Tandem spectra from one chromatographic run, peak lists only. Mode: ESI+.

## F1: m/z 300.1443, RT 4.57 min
{"mz_array": [90.087,106.072,114.033,140.176,155.180,158.169,169.128,172.042,193.248,202.058,239.175,240.193,241.276,242.118,250.169,254.243,258.242,264.222,267.922,269.258,282.236,283.172], "intensity_array": [928,138,93,130,72,91,123,76,300,75,159,89,139,129,600,230,85,205,134,118,1000,880]}

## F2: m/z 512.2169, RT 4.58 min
{"mz_array": [183.990,454.330,468.209,494.205,495.207], "intensity_array": [264,49,46,931,1000]}

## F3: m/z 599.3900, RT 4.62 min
{"mz_array": [184.109,216.113,298.099,302.172,385.234,459.088,467.306,499.188,501.082,515.165,538.864,543.127,581.183,582.177], "intensity_array": [531,225,1000,69,213,51,132,323,82,41,49,41,147,65]}

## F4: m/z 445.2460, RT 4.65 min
{"mz_array": [159.041,210.887,218.156,285.176,325.163,333.183,343.189,346.913,359.186,373.166,385.150,387.350,389.160,399.349,407.419,409.289,413.322,415.246,427.385,428.265,429.093,436.791], "intensity_array": [99,67,90,68,127,223,80,142,124,51,229,58,186,113,118,205,118,55,815,134,1000,156]}

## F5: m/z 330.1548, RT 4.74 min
{"mz_array": [94.120,119.986,145.114,181.152,186.109,207.050,219.250,237.227,245.122,255.206,266.322,267.287,268.220,269.336,270.308,272.206,275.112,283.231,289.302,311.369,312.208,313.229], "intensity_array": [168,183,91,54,153,1000,53,82,58,61,126,50,359,155,63,133,54,68,50,69,333,145]}

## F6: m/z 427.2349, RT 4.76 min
{"mz_array": [111.044,129.055,142.050,226.887,306.851,328.834], "intensity_array": [40,49,48,89,97,1000]}

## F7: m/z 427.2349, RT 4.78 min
{"mz_array": [124.971,128.980,141.074,185.039,239.150,269.021,287.149,295.098,297.194,315.116,328.784,339.106,344.905,353.191,367.111,368.301,373.316,381.241,391.443,409.179,410.248,418.771], "intensity_array": [115,189,66,64,65,1000,348,72,83,81,176,69,62,73,161,86,111,92,260,885,219,116]}

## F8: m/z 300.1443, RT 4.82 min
{"mz_array": [90.059,99.082,129.927,132.056,136.987,154.199,168.078,188.193,193.046,199.041,200.117,207.248,218.187,230.275,240.189,241.046,242.053,258.193,281.222,282.321,283.318,291.908], "intensity_array": [1000,54,49,52,126,91,127,130,95,176,114,56,102,72,58,70,67,145,116,741,849,83]}

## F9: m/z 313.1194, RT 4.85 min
{"mz_array": [83.007,174.965,227.098,231.200,257.058,271.164,295.280], "intensity_array": [499,270,74,48,1000,58,139]}

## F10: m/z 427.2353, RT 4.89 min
{"mz_array": [111.052,123.048,128.957,185.071,195.224,267.799,269.088,283.260,287.328,297.146,315.278,329.065,343.162,366.671,367.345,391.335,395.408,408.424,409.304,410.350,415.044,427.242], "intensity_array": [132,46,90,107,66,62,1000,89,185,52,56,157,60,78,90,198,57,127,457,195,146,75]}

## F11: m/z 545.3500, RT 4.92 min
{"mz_array": [138.899,269.221,357.317,393.030,394.101,415.239,425.109,447.190,449.044,450.086,460.215,469.379,471.246,485.027,487.114,489.184,501.105,509.001,526.546,527.375,528.353], "intensity_array": [54,42,49,645,577,136,69,248,537,1000,63,60,49,148,111,183,45,136,102,305,87]}

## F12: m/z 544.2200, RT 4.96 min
{"mz_array": [393.013,448.450,449.075,488.069,526.309], "intensity_array": [638,80,1000,150,54]}

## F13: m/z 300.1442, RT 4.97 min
{"mz_array": [90.059,108.035,113.878,135.153,138.098,140.040,160.114,168.089,196.202,200.013,231.224,240.110,241.237,254.248,264.274,265.196,270.307,282.255,283.196,284.149], "intensity_array": [831,66,60,98,47,76,60,229,47,59,46,110,81,208,93,70,43,1000,608,48]}

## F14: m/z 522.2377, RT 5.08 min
{"mz_array": [449.052,462.990,466.097,503.435,504.458,505.231], "intensity_array": [1000,69,114,143,198,301]}

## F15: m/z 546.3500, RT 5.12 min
{"mz_array": [284.725,394.130,395.058,432.131,448.144,448.981,450.216,451.185,457.273,461.168,485.175,486.159,487.203,488.208,489.098,510.164,511.291,516.319,527.357,528.416,529.379,537.867], "intensity_array": [84,51,143,59,57,109,76,227,86,78,122,146,167,153,44,126,122,54,100,271,1000,199]}

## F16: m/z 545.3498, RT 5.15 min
{"mz_array": [217.113,366.170,393.063,394.233,412.359,415.321,429.119,430.224,447.112,449.102,450.140,462.389,477.194,482.393,485.171,487.136,488.508,489.210,501.546,508.454,527.370,528.168], "intensity_array": [111,110,118,456,112,423,259,132,142,683,1000,144,143,223,140,281,128,355,118,193,602,300]}

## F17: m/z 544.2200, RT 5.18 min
{"mz_array": [227.054,383.211,387.438,392.991,415.158,432.941,449.017,455.222,458.939,464.770,479.444,480.988,484.189,485.232,486.180,487.220,488.102,508.204,525.689,526.412,527.136,535.861], "intensity_array": [50,46,48,827,103,49,1000,61,87,44,53,71,87,59,55,76,224,151,107,448,447,178]}

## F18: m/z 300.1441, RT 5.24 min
{"mz_array": [75.948,90.094,99.026,106.121,112.025,156.114,163.119,167.977,170.105,196.054,214.149,230.013,243.090,244.993,254.279,257.260,258.286,264.111,264.928,272.151,282.251,283.218], "intensity_array": [59,164,104,40,93,61,52,91,54,244,64,92,51,45,125,65,90,97,117,174,620,1000]}

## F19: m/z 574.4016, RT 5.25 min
{"mz_array": [164.155,206.949,207.858,213.924,223.925,288.009,357.148,426.504,485.205], "intensity_array": [359,421,332,357,336,351,468,436,1000]}

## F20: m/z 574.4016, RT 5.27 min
{"mz_array": [439.120,455.208,460.506,475.288,481.381,485.187,487.312,488.409,489.328,497.581,516.195,517.244,518.348,520.450,530.383,538.327,539.217,547.061,555.430,556.383,557.376,565.208], "intensity_array": [121,333,187,161,148,393,269,136,150,135,165,209,161,134,156,173,127,274,570,1000,725,406]}

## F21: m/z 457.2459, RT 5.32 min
{"mz_array": [156.111,253.169,261.145,267.162,306.982,325.154,327.227,341.234,350.843,359.160,371.258,372.165,373.164,396.870,399.320,413.435,421.242,425.298,429.445,438.375,439.297,440.307], "intensity_array": [77,50,61,52,90,94,127,51,68,229,56,197,175,143,171,62,183,79,102,118,1000,99]}

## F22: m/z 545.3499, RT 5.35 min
{"mz_array": [157.066,169.174,209.104,236.774,322.347,335.373,343.731,369.266,383.152,409.962,440.307,446.826,456.327,460.144,483.969,487.002,499.303,501.196,503.072,509.284,527.294,536.620], "intensity_array": [93,130,139,196,330,143,271,192,95,110,102,112,158,120,95,232,126,178,149,276,135,1000]}

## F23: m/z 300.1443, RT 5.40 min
{"mz_array": [101.140,123.013,136.158,147.114,151.184,168.168,169.091,169.920,192.171,210.192,211.136,239.238,240.163,241.214,258.083,259.093,272.205,277.111,282.291,283.220], "intensity_array": [108,103,44,45,49,200,104,82,40,48,74,244,156,44,87,45,44,116,1000,780]}

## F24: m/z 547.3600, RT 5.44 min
{"mz_array": [284.970,289.985,305.099,357.228,386.996,411.153,426.505,427.281,448.886,449.805,461.952,465.256,473.293,487.140,488.257,489.272,503.266,511.016,515.315,528.614,529.282,530.260], "intensity_array": [100,86,164,84,105,122,102,78,398,79,91,109,148,629,154,89,128,127,113,86,798,1000]}

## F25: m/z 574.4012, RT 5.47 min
{"mz_array": [238.165,321.980,344.095,365.850,366.863,454.146,455.221,477.217,485.211,486.392,487.255,488.416,489.128,513.200,514.392,528.143,539.201,555.516,556.467,557.359,565.344,565.978], "intensity_array": [116,169,225,330,120,114,131,148,656,140,308,180,231,107,249,122,161,516,872,1000,374,107]}

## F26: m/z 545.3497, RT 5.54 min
{"mz_array": [267.261,278.153,309.137,329.324,349.166,351.197,415.156,423.917,425.259,447.060,450.997,471.181,481.957,484.907,487.277,500.455,501.356,503.078,507.080,526.851,527.548,528.337], "intensity_array": [232,121,201,213,206,211,138,130,355,133,335,149,216,125,480,202,230,120,146,1000,576,126]}

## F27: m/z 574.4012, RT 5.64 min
{"mz_array": [104.108,146.913,164.204,205.260,245.842,285.828,293.095,375.159,387.358,485.207,492.016,528.639], "intensity_array": [138,146,161,131,159,136,145,271,120,1000,133,140]}

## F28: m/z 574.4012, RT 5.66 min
{"mz_array": [300.315,399.289,427.166,431.259,455.198,458.310,461.148,485.201,486.443,487.434,488.399,490.251,498.925,514.440,516.371,536.760,538.355,539.344,555.416,556.428,557.275,565.406], "intensity_array": [79,133,111,213,199,85,109,1000,154,335,174,89,99,106,171,147,87,155,158,675,394,170]}

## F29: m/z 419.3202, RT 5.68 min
{"mz_array": [163.071,191.060,192.068,208.267,209.114,372.325,373.319,400.298,401.291], "intensity_array": [60,153,171,58,1000,86,126,201,339]}

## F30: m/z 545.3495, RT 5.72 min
{"mz_array": [185.143,217.144,226.780,269.199,278.201,283.333,311.178,339.272,354.390,369.174,372.680,415.408,425.054,451.281,460.172,485.031,487.279,501.481,508.728,509.423,527.294,528.303], "intensity_array": [162,90,154,104,53,78,64,65,118,81,107,68,119,103,93,194,429,58,70,439,1000,58]}

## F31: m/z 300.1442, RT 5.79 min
{"mz_array": [105.995,143.994,157.199,163.140,167.950,180.027,198.250,207.065,237.168,240.180,242.076,255.136,268.335,270.123,282.166,283.135], "intensity_array": [76,103,83,54,145,111,46,40,150,181,90,262,60,44,356,1000]}

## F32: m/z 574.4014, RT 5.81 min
{"mz_array": [179.052,387.318,407.316,429.176,431.196,442.267,447.348,453.212,463.270,476.497,485.273,487.216,488.548,511.339,520.490,530.383,539.211,540.642,543.794,556.324,557.358,562.358], "intensity_array": [52,47,47,71,81,54,54,61,293,57,122,99,149,73,56,55,96,114,54,1000,369,46]}

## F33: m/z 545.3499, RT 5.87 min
{"mz_array": [185.127,267.265,311.276,323.121,349.177,357.038,387.014,410.341,456.286,481.367,483.057,485.533,502.280,503.195,526.391,527.467,528.336], "intensity_array": [70,47,52,111,119,151,141,164,59,43,131,102,61,120,100,1000,202]}

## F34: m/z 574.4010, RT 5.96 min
{"mz_array": [148.093,177.058,230.141,277.274,280.251,374.229,396.272,430.170,431.323,439.328,441.373,457.249,483.340,487.226,488.338,489.206,514.386,530.261,538.880,555.378,556.326,557.482], "intensity_array": [83,154,93,163,73,72,83,72,257,67,69,118,142,1000,388,98,82,66,109,218,321,241]}

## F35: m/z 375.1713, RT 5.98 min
{"mz_array": [263.047,319.110,375.173], "intensity_array": [456,1000,661]}

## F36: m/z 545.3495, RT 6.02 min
{"mz_array": [184.234,185.107,246.723,255.227,279.194,319.282,345.121,366.132,375.247,407.454,428.166,441.105,458.538,485.252,486.042,487.259,499.276,509.211,525.419,527.354], "intensity_array": [60,159,113,372,194,140,586,47,58,117,241,141,168,560,68,1000,92,318,88,655]}

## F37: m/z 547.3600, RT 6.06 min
{"mz_array": [289.234,311.200,371.211,401.471,411.414,417.248,432.290,449.282,456.942,459.284,461.682,486.556,487.261,488.370,489.257,503.233,511.443,521.529,529.297,530.308,538.104,538.828], "intensity_array": [44,42,53,45,105,111,45,66,50,59,42,166,720,150,159,69,94,43,441,1000,129,98]}

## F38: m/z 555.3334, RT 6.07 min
{"mz_array": [251.166,252.966,297.112,311.060,359.389,368.984,395.130,411.169,417.308,425.203,457.094,459.732,463.175,470.113,487.321,495.316,497.302,511.305,512.866,537.326,538.396,546.874], "intensity_array": [67,71,70,114,68,88,84,69,64,199,75,67,117,114,61,174,332,71,94,1000,411,194]}

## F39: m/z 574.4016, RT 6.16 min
{"mz_array": [101.960,106.096,173.995,260.094,289.126,289.714,320.655,328.350,420.485,422.001,455.183,457.230,459.451], "intensity_array": [434,394,399,531,570,502,475,433,413,480,667,1000,462]}

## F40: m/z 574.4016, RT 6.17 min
{"mz_array": [262.239,385.273,439.372,455.162,472.812,479.150,481.384,487.208,489.291,490.197,492.246,514.216,515.326,516.252,517.235,538.113,539.237,546.613,555.442,556.425,557.294,574.407], "intensity_array": [114,107,119,443,185,147,344,126,296,448,106,198,206,1000,114,313,252,115,419,854,456,966]}

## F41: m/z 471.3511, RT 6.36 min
{"mz_array": [189.996,190.985,207.050,208.043,209.014,359.216,386.153,387.306,406.279,407.236,408.259,423.284,424.315,425.280,426.322,427.289,435.251,443.249,451.259,452.245,453.240,454.213], "intensity_array": [235,271,272,489,180,52,94,79,99,226,123,88,513,922,107,455,152,544,86,492,1000,100]}

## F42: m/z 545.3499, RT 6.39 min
{"mz_array": [104.107,184.073,185.077], "intensity_array": [63,1000,209]}

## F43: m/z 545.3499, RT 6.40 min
{"mz_array": [183.945,185.010,460.196,485.080,486.197,509.242,526.381,527.240,528.239], "intensity_array": [634,168,46,115,86,54,119,1000,47]}

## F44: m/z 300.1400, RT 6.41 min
{"mz_array": [95.115,102.094,167.134,168.024,173.126,186.100,198.149,199.996,211.055,224.760,239.933,241.106,245.215,246.263,254.300,256.199,257.203,258.109,264.179,272.209,282.274,283.230], "intensity_array": [72,189,114,94,88,188,97,150,83,78,315,99,174,100,155,150,63,65,247,228,656,1000]}

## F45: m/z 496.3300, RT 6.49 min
{"mz_array": [104.042,105.030,184.033,185.033,186.031,476.371,477.312,478.306], "intensity_array": [113,46,375,162,75,60,787,1000]}

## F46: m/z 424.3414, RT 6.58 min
{"mz_array": [97.119,149.070,156.971,161.073,165.098,167.084,175.149,179.113,189.146,193.086,241.123,245.215,255.232,263.223,267.133,269.120,281.150,283.250,295.252,309.201,365.269,407.351], "intensity_array": [153,138,150,206,241,146,238,189,263,146,166,1000,262,666,136,312,167,288,198,327,538,141]}

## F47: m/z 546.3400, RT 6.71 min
{"mz_array": [104.107,105.110,184.073,185.077,186.078,528.335,546.346], "intensity_array": [423,115,1000,340,204,89,192]}

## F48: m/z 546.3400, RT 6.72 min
{"mz_array": [184.031,185.040,527.285,528.303,529.309], "intensity_array": [318,113,1000,780,78]}

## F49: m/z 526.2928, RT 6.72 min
{"mz_array": [180.973,269.211,385.262,467.239,508.272], "intensity_array": [104,41,345,93,1000]}

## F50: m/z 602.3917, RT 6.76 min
{"mz_array": [503.138,542.356,543.239,544.339,584.435,585.440,594.020], "intensity_array": [49,142,41,1000,105,202,99]}

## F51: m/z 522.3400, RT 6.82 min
{"mz_array": [104.107,105.110,184.073,185.077,186.078,504.335,522.346], "intensity_array": [429,132,1000,390,267,108,213]}

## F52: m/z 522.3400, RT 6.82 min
{"mz_array": [183.980,185.003,185.994,502.261,503.280,504.252], "intensity_array": [258,91,65,44,301,1000]}

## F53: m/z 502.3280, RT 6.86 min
{"mz_array": [361.278,443.272,484.273,485.309,502.334], "intensity_array": [208,722,643,53,1000]}

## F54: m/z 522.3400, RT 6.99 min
{"mz_array": [104.107,105.110,167.980,184.073,185.077,186.078,461.204,504.335,522.346], "intensity_array": [446,146,42,1000,379,250,214,158,641]}

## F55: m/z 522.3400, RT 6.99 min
{"mz_array": [184.015,185.019,186.017,461.160,504.310], "intensity_array": [156,67,47,153,1000]}

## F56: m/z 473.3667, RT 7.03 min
{"mz_array": [162.059,189.064,190.077,191.080,192.070,206.116,207.172,208.122,209.096,425.352,426.371,427.341,429.354,444.442,445.377,453.413,454.351,455.344], "intensity_array": [92,40,261,584,146,43,304,839,518,106,650,1000,58,59,631,63,396,949]}

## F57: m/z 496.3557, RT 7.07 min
{"mz_array": [184.007,232.065,267.186,268.163,285.104,286.148,477.546,478.324,479.357], "intensity_array": [888,129,1000,718,150,105,120,946,133]}

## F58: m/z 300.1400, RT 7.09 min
{"mz_array": [90.093,116.012,137.092,156.058,168.144,171.122,176.170,180.010,188.100,214.095,218.160,224.834,226.206,228.193,237.045,254.771,256.281,258.054,265.172,282.287,283.147], "intensity_array": [48,45,95,71,105,93,89,40,133,356,61,231,192,166,123,84,52,240,55,649,1000]}

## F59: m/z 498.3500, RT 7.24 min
{"mz_array": [184.073,185.077,186.078], "intensity_array": [1000,391,317]}

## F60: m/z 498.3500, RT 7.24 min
{"mz_array": [184.030,185.052,186.039,478.358,479.333,480.305], "intensity_array": [792,376,249,44,314,1000]}

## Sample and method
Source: Homo sapiens
MS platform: LTQ Velos ETD
Study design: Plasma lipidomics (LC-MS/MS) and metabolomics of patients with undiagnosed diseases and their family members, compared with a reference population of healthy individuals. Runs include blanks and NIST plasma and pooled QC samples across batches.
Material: blood plasma
Clinical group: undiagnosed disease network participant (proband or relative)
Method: LC-MS/MS lipidomics, positive mode
Title: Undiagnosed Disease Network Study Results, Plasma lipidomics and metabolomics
